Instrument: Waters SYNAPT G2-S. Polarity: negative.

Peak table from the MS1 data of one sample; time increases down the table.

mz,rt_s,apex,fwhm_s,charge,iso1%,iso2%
171.073,358,1.9e2,38,-,-,-
283.153,358,1.4e2,107,-,-,-
199.103,358,1.4e2,32,-,-,-
231.935,361,3.0e2,343,-,-,-
411.328,361,2.1e2,26,-,-,-
378.906,361,2.0e2,84,-,-,-
295.181,361,1.8e2,43,-,-,-
409.180,361,1.7e2,41,-,-,-
443.280,361,1.7e2,29,-,-,-
217.115,361,1.6e2,35,-,-,-
285.242,361,1.6e2,15,-,-,-
338.201,361,1.6e2,18,-,-,-
411.225,361,1.4e2,35,-,-,-
220.151,361,1.3e2,23,-,-,-
315.175,364,3.1e2,67,-,-,-
290.140,364,2.5e2,29,-,-,-
421.211,364,2.4e2,145,-,-,-
185.089,364,2.4e2,221,-,-,-
196.991,364,2.4e2,46,-,-,-
439.361,364,1.7e2,23,-,-,-
292.984,364,1.6e2,26,-,-,-
213.118,364,1.4e2,55,-,-,-
410.150,367,2.5e2,26,-,-,-
313.174,367,2.5e2,26,-,-,-
377.265,367,2.1e2,37,-,-,-
349.233,367,2.0e2,29,-,-,-
113.937,367,1.9e2,58,-,-,-
281.140,367,1.8e2,26,-,-,-
287.065,370,2.8e2,396,-,-,-
287.185,370,2.8e2,78,-,-,-
85.016,370,2.8e2,46,-,-,-
297.017,370,2.0e2,267,-,-,-
309.203,370,1.5e2,29,-,-,-
182.016,370,1.5e2,23,-,-,-
270.989,370,1.5e2,107,-,-,-
429.136,370,1.4e2,49,-,-,-
613.356,370,1.4e2,84,-,-,-
337.176,373,2.3e2,183,-,-,-
341.138,373,2.1e2,24,-,-,-
485.325,373,2.1e2,122,-,-,-
153.982,373,1.7e2,87,-,-,-
333.202,373,1.6e2,37,-,-,-
142.990,373,1.5e2,50,-,-,-
367.146,373,1.3e2,29,-,-,-
383.134,376,2.0e2,32,-,-,-
294.133,376,1.6e2,43,-,-,-
152.045,376,1.5e2,29,-,-,-
471.311,376,1.4e2,46,-,-,-
171.111,376,1.4e2,66,-,-,-
341.151,376,1.3e2,29,-,-,-
183.073,376,1.3e2,32,-,-,-
485.260,381,3.1e2,29,-,-,-
310.143,381,2.1e2,47,-,-,-
379.204,381,1.6e2,26,-,-,-
367.275,381,1.5e2,35,-,-,-
474.264,381,1.4e2,32,-,-,-
290.136,381,1.3e2,23,-,-,-
85.003,384,1.9e2,29,-,-,-
337.162,384,1.7e2,101,-,-,-
199.031,384,1.6e2,23,-,-,-
398.219,387,2.0e2,67,-,-,-
395.247,387,1.9e2,119,-,-,-
259.060,387,1.6e2,35,-,-,-
263.167,387,1.6e2,20,-,-,-
327.257,387,1.5e2,34,-,-,-
311.220,387,1.5e2,35,-,-,-
510.284,387,1.5e2,17,-,-,-
229.148,387,1.4e2,23,-,-,-
323.216,390,2.1e2,44,-,-,-
323.119,390,2.0e2,154,-,-,-
240.029,390,1.4e2,52,-,-,-
145.060,390,1.3e2,21,-,-,-
243.162,390,1.1e2,18,-,-,-
369.163,393,2.2e2,154,-,-,-
285.205,393,2.2e2,122,-,-,-
367.204,393,1.7e2,58,-,-,-
197.026,393,1.7e2,47,-,-,-
281.174,393,1.6e2,38,-,-,-
397.355,393,1.5e2,81,-,-,-
489.279,393,1.5e2,49,-,-,-
354.196,393,1.5e2,47,-,-,-
299.145,393,1.4e2,12,-,-,-
257.176,393,1.3e2,23,-,-,-
557.300,396,2.2e2,38,-,-,-
179.044,396,1.7e2,52,-,-,-
292.984,396,1.5e2,47,-,-,-
173.038,396,1.4e2,26,-,-,-
117.930,396,1.4e2,29,-,-,-
655.385,396,1.2e2,29,-,-,-
339.247,396,1.1e2,32,-,-,-
349.236,399,1.9e2,26,-,-,-
379.206,399,1.8e2,26,-,-,-
397.147,399,1.8e2,78,-,-,-
208.991,399,1.7e2,64,-,-,-
225.153,399,1.6e2,29,-,-,-
131.023,402,3.1e2,331,-,-,-
239.069,402,2.6e2,55,-,-,-
186.120,402,2.4e2,87,-,-,-
1065.559,402,2.4e2,41,-,-,-
806.348,402,2.1e2,434,-,-,-
217.114,402,1.8e2,87,-,-,-
378.147,402,1.5e2,49,-,-,-
263.133,402,1.4e2,32,-,-,-
277.179,402,1.3e2,34,-,-,-
381.185,405,2.6e2,14,-,-,-
187.141,405,1.7e2,17,-,-,-
738.428,405,1.4e2,41,-,-,-
185.089,405,1.4e2,35,-,-,-
239.035,405,1.2e2,20,-,-,-
165.029,409,2.7e2,61,-,-,-
237.081,409,2.5e2,200,-,-,-
282.250,409,1.7e2,78,-,-,-
235.930,409,1.5e2,38,-,-,-
180.075,409,1.5e2,14,-,-,-
206.015,409,1.3e2,35,-,-,-
817.447,409,1.1e2,32,-,-,-
491.327,413,2.8e2,46,1,52,-
410.148,413,2.6e2,139,-,-,-
440.169,413,2.4e2,222,-,-,-
473.289,413,2.4e2,38,-,-,-
295.173,413,2.1e2,87,-,-,-
183.110,413,1.7e2,34,-,-,-
423.141,413,1.3e2,26,-,-,-
443.282,416,2.3e2,47,-,-,-
145.940,416,2.2e2,84,-,-,-
295.182,416,2.0e2,35,-,-,-
167.115,416,2.0e2,93,-,-,-
161.902,416,1.9e2,64,-,-,-
473.280,416,1.8e2,69,-,-,-
251.099,416,1.8e2,47,-,-,-
280.965,416,1.3e2,17,-,-,-
411.226,416,1.1e2,17,-,-,-
243.198,419,1.6e2,35,-,-,-
190.019,419,1.6e2,70,-,-,-
299.149,419,1.6e2,32,-,-,-
176.968,419,1.5e2,29,-,-,-
365.148,419,1.4e2,84,-,-,-
294.061,419,1.3e2,17,-,-,-
237.115,419,1.3e2,26,-,-,-
235.066,419,1.0e2,18,-,-,-
152.987,422,2.5e2,264,-,-,-
210.046,422,2.2e2,113,-,-,-
267.157,422,2.1e2,70,-,-,-
342.195,422,2.0e2,46,-,-,-
223.011,422,2.0e2,133,-,-,-
171.074,422,1.6e2,35,-,-,-
209.087,422,1.5e2,64,-,-,-
397.146,422,1.5e2,26,-,-,-
181.059,425,2.1e2,73,-,-,-
269.139,425,1.8e2,58,-,-,-
439.361,428,2.1e2,108,-,-,-
395.235,431,2.3e2,142,-,-,-
381.146,431,1.8e2,29,-,-,-
211.067,431,1.6e2,26,-,-,-
411.332,431,1.4e2,55,-,-,-
209.102,431,1.2e2,24,-,-,-
320.996,431,1.1e2,23,-,-,-
351.176,434,2.9e2,289,-,-,-
84.950,434,2.0e2,110,-,-,-
255.161,434,1.8e2,23,-,-,-
554.230,434,1.8e2,52,-,-,-
349.200,434,1.5e2,38,-,-,-
179.009,434,1.5e2,44,-,-,-
86.998,434,1.4e2,37,-,-,-
244.006,434,1.3e2,29,-,-,-
255.063,438,2.9e2,90,-,-,-
310.925,438,2.9e2,312,-,-,-
197.997,438,2.2e2,286,-,-,-
337.231,438,1.8e2,55,-,-,-
254.044,438,1.6e2,43,-,-,-
397.318,438,1.5e2,55,-,-,-
441.173,438,1.5e2,46,-,-,-
519.348,438,1.4e2,23,-,-,-
186.121,441,2.1e2,107,-,-,-
229.148,441,1.9e2,116,-,-,-
257.176,441,1.7e2,32,-,-,-
287.148,441,1.7e2,81,-,-,-
267.196,441,1.5e2,69,-,-,-
409.133,441,1.4e2,49,-,-,-
327.209,441,1.3e2,18,-,-,-
263.166,444,2.0e2,23,-,-,-
263.131,444,1.6e2,73,-,-,-
299.183,448,2.1e2,58,-,-,-
349.232,448,2.0e2,20,-,-,-
1017.574,448,1.9e2,38,-,-,-
220.151,448,1.7e2,35,-,-,-
280.965,448,1.7e2,24,-,-,-
295.152,448,1.7e2,32,-,-,-
297.168,448,1.6e2,26,-,-,-
385.153,448,1.6e2,29,-,-,-
588.439,448,1.5e2,78,-,-,-
469.138,448,1.4e2,26,-,-,-
1032.486,448,1.4e2,20,-,-,-
565.293,448,1.4e2,35,-,-,-
251.019,448,1.3e2,29,-,-,-
238.933,448,1.2e2,26,-,-,-
211.139,451,2.1e2,61,-,-,-
443.282,451,2.0e2,119,-,-,-
146.995,451,1.8e2,119,-,-,-
398.217,451,1.8e2,29,-,-,-
206.016,451,1.6e2,26,-,-,-
210.082,451,1.4e2,29,-,-,-
533.355,451,1.3e2,87,-,-,-
967.585,454,2.4e2,26,-,-,-
239.066,454,2.0e2,40,-,-,-
377.148,454,2.0e2,113,-,-,-
327.254,454,1.9e2,38,-,-,-
117.930,454,1.9e2,52,-,-,-
239.096,454,1.6e2,23,-,-,-
208.029,454,1.5e2,20,-,-,-
325.136,454,1.4e2,61,-,-,-
485.327,454,1.4e2,18,-,-,-
144.991,457,2.4e2,76,-,-,-
189.063,457,2.3e2,29,-,-,-
129.028,457,2.0e2,58,-,-,-
333.199,457,1.9e2,58,-,-,-
350.118,457,1.9e2,75,-,-,-
295.133,457,1.3e2,17,-,-,-
468.197,460,2.3e2,177,-,-,-
113.937,460,2.0e2,81,-,-,-
249.036,460,2.0e2,78,-,-,-
473.280,460,1.8e2,69,-,-,-
441.231,460,1.7e2,50,-,-,-
69.008,460,1.6e2,67,-,-,-
497.308,460,1.6e2,134,-,-,-
565.285,460,1.4e2,72,-,-,-
788.911,463,3.1e2,102,-,-,-
666.013,463,2.6e2,160,-,-,-
942.572,463,2.0e2,32,-,-,-
153.982,463,1.8e2,37,-,-,-
152.044,463,1.7e2,168,-,-,-
492.331,463,1.5e2,26,-,-,-
225.117,463,1.5e2,38,-,-,-
209.089,463,1.4e2,55,-,-,-
199.104,463,1.3e2,75,-,-,-
514.297,467,2.0e2,206,-,-,-
238.075,467,1.9e2,55,-,-,-
129.986,467,1.7e2,113,-,-,-
240.030,467,1.7e2,20,-,-,-
270.988,467,1.6e2,20,-,-,-
278.139,467,1.6e2,26,-,-,-
168.038,467,1.5e2,84,-,-,-
162.991,470,2.6e2,429,-,-,-
383.133,470,2.4e2,70,-,-,-
552.469,470,2.3e2,90,-,-,-
287.184,470,1.9e2,78,-,-,-
367.205,470,1.4e2,26,-,-,-
160.984,470,1.4e2,35,-,-,-
429.139,470,1.1e2,20,-,-,-
311.218,473,2.6e2,107,-,-,-
181.016,473,2.3e2,142,-,-,-
328.176,473,2.3e2,24,-,-,-
599.343,473,1.9e2,75,-,-,-
249.117,473,1.8e2,108,-,-,-
409.166,473,1.7e2,40,-,-,-
840.414,473,1.7e2,23,-,-,-
553.464,473,1.5e2,29,-,-,-
225.153,473,1.5e2,29,-,-,-
338.200,473,1.3e2,35,-,-,-
447.125,473,1.2e2,38,-,-,-
323.161,476,2.2e2,165,-,-,-
383.341,476,2.1e2,52,-,-,-
134.057,476,1.8e2,119,-,-,-
196.068,476,1.8e2,61,-,-,-
554.232,476,1.8e2,24,-,-,-
176.967,476,1.6e2,61,-,-,-
287.146,476,1.5e2,29,-,-,-
411.369,480,2.3e2,52,-,-,-
287.220,480,2.0e2,35,-,-,-
253.082,480,1.7e2,44,-,-,-
598.466,483,2.8e2,50,-,-,-
792.431,483,2.4e2,376,-,-,-
639.440,483,1.7e2,79,-,-,-
200.021,483,1.6e2,67,-,-,-
197.031,483,1.6e2,26,-,-,-
215.134,483,1.6e2,41,-,-,-
309.203,483,1.4e2,29,-,-,-
639.409,486,2.6e2,17,-,-,-
142.990,486,2.2e2,78,-,-,-
474.264,486,2.0e2,72,-,-,-
199.031,486,2.0e2,29,-,-,-
279.125,486,1.8e2,55,-,-,-
1018.572,486,1.6e2,50,-,-,-
510.284,486,1.6e2,29,-,-,-
299.148,486,1.4e2,23,-,-,-
401.109,486,1.4e2,46,-,-,-
286.970,486,1.3e2,23,-,-,-
453.374,489,2.8e2,212,-,-,-
337.160,489,2.8e2,102,-,-,-
165.031,489,2.2e2,21,-,-,-
327.257,489,2.1e2,23,-,-,-
136.901,489,1.4e2,24,-,-,-
667.015,489,1.3e2,29,-,-,-
951.596,489,1.3e2,64,-,-,-
942.562,492,3.1e2,180,-,-,-
378.906,492,2.0e2,102,-,-,-
292.983,492,1.6e2,23,-,-,-
437.178,492,1.2e2,26,-,-,-
1065.556,496,2.9e2,122,-,-,-
286.142,496,2.5e2,67,-,-,-
385.186,496,2.3e2,87,-,-,-
473.287,496,2.0e2,69,-,-,-
441.238,496,1.9e2,49,-,-,-
295.183,496,1.8e2,87,-,-,-
201.119,496,1.8e2,194,-,-,-
179.043,496,1.7e2,38,-,-,-
627.093,496,1.4e2,52,-,-,-
333.128,499,3.0e2,67,-,-,-
737.428,499,2.9e2,61,-,-,-
239.071,499,2.2e2,61,-,-,-
391.239,499,1.9e2,318,-,-,-
367.206,499,1.7e2,20,-,-,-
425.244,499,1.7e2,52,-,-,-
1176.675,499,1.5e2,35,-,-,-
117.939,502,2.8e2,151,-,-,-
178.956,502,2.5e2,256,-,-,-
181.021,502,2.0e2,41,-,-,-
489.279,502,1.9e2,29,-,-,-
251.131,502,1.7e2,72,-,-,-
323.154,502,1.7e2,15,-,-,-
1174.647,502,1.4e2,18,-,-,-
253.076,502,1.4e2,58,-,-,-
223.103,502,1.4e2,44,-,-,-
93.046,502,1.4e2,40,-,-,-
320.998,502,1.4e2,29,-,-,-
378.146,505,1.9e2,73,-,-,-
282.250,505,1.9e2,29,-,-,-
160.984,505,1.8e2,55,-,-,-
117.930,505,1.6e2,37,-,-,-
943.570,505,1.6e2,35,-,-,-
167.113,505,1.5e2,46,-,-,-
249.119,505,1.5e2,26,-,-,-
355.240,505,1.5e2,15,-,-,-
516.308,505,1.3e2,18,-,-,-
195.034,505,1.2e2,35,-,-,-
182.017,505,1.1e2,23,-,-,-
1175.664,508,3.0e2,61,-,-,-
207.074,508,2.9e2,206,-,-,-
485.257,508,2.3e2,43,-,-,-
354.208,508,1.3e2,52,-,-,-
950.598,511,2.9e2,32,-,-,-
267.145,511,2.9e2,92,-,-,-
439.363,511,1.9e2,35,-,-,-
519.346,511,1.9e2,32,-,-,-
211.139,511,1.7e2,81,-,-,-
309.202,511,1.7e2,35,-,-,-
485.324,511,1.6e2,52,-,-,-
383.138,511,1.5e2,81,-,-,-
223.012,511,1.4e2,38,-,-,-
254.044,511,1.4e2,23,-,-,-
189.064,511,1.4e2,26,-,-,-
197.998,515,2.3e2,261,-,-,-
244.988,515,2.2e2,23,-,-,-
295.153,515,2.2e2,61,-,-,-
168.038,515,2.0e2,72,-,-,-
395.248,515,1.9e2,29,-,-,-
251.096,515,1.8e2,142,-,-,-
274.982,515,1.8e2,21,-,-,-
738.427,515,1.6e2,102,-,-,-
299.183,515,1.5e2,46,-,-,-
395.160,515,1.3e2,32,-,-,-
182.881,515,1.3e2,32,-,-,-
421.210,518,2.8e2,81,-,-,-
250.146,518,2.2e2,116,-,-,-
261.038,518,2.2e2,107,-,-,-
323.161,518,2.2e2,165,-,-,-
461.138,518,2.0e2,315,-,-,-
151.049,518,1.9e2,116,-,-,-
405.179,518,1.8e2,44,-,-,-
411.369,518,1.8e2,87,-,-,-
208.031,518,1.6e2,46,-,-,-
505.329,518,1.3e2,32,-,-,-
441.182,521,2.4e2,130,-,-,-
193.095,521,2.2e2,273,-,-,-
200.969,521,1.9e2,270,-,-,-
208.991,521,1.9e2,58,-,-,-
181.059,521,1.9e2,131,-,-,-
161.901,521,1.8e2,20,-,-,-
725.456,521,1.7e2,73,-,-,-
154.071,521,1.6e2,29,-,-,-
86.998,521,1.4e2,32,-,-,-
599.345,525,2.3e2,38,-,-,-
554.232,525,2.0e2,49,-,-,-
295.183,525,1.8e2,87,-,-,-
209.088,525,1.6e2,23,-,-,-
296.044,525,1.5e2,29,-,-,-
497.308,525,1.5e2,26,-,-,-
351.175,528,2.4e2,191,-,-,-
514.294,528,1.8e2,61,-,-,-
365.226,528,1.7e2,73,-,-,-
255.160,528,1.5e2,32,-,-,-
245.087,531,2.5e2,475,-,-,-
84.950,531,2.3e2,64,-,-,-
297.017,531,2.2e2,222,-,-,-
487.284,531,1.9e2,32,-,-,-
401.110,531,1.8e2,17,-,-,-
310.146,531,1.6e2,21,-,-,-
131.002,531,1.5e2,35,-,-,-
544.282,531,1.5e2,52,-,-,-
565.289,531,1.4e2,32,-,-,-
